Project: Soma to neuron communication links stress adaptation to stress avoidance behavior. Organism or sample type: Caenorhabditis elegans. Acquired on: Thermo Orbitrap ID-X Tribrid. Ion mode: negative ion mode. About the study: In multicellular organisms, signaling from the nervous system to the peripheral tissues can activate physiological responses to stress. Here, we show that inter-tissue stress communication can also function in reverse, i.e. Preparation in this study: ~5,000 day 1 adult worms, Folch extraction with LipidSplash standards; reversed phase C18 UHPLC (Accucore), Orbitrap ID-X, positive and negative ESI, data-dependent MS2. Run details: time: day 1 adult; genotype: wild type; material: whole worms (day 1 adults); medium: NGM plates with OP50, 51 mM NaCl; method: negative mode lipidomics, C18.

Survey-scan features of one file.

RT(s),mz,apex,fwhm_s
1000,475.2908,6.3e4,33
1001,814.6404,3.6e5,6
1001,686.5942,2.9e5,5
1001,800.6607,2.4e5,6
1001,716.6041,2.3e5,6
1001,790.5474,2.2e5,8
1001,732.5988,2.0e5,6
1001,770.6142,1.2e5,6
1001,856.6872,1.1e5,6
1001,256.1997,7.8e4,6
1001,295.2277,7.2e4,77
1001,375.2384,5.4e4,29
1003,743.6401,5.4e5,6
1003,664.5882,4.2e5,8
1003,639.5203,3.9e5,11
1003,927.6765,2.0e5,6
1003,626.5474,1.5e5,8
1003,727.6088,1.3e5,8
1003,746.5690,1.1e5,11
1003,727.5512,7.2e4,11
1003,515.2495,5.5e4,30
1004,878.6994,5.5e5,14
1004,890.6923,3.3e5,6
1004,900.6688,1.5e5,8
1004,1398.1852,8.9e4,9
1004,493.2651,8.6e4,30
1004,339.2536,6.0e4,30
1004,531.3172,5.4e4,30
1006,907.7108,2.7e5,6
1006,840.5727,1.9e5,9
1006,694.5987,1.5e5,9
1006,820.5333,1.4e5,9
1006,727.5720,1.2e5,6
1006,836.5785,9.6e4,8
1006,257.1757,7.5e4,30
1006,273.1706,6.6e4,29
1006,666.5676,6.0e4,6
1006,549.2914,6.0e4,29
1006,940.6699,5.7e4,6
1006,349.1500,5.7e4,29
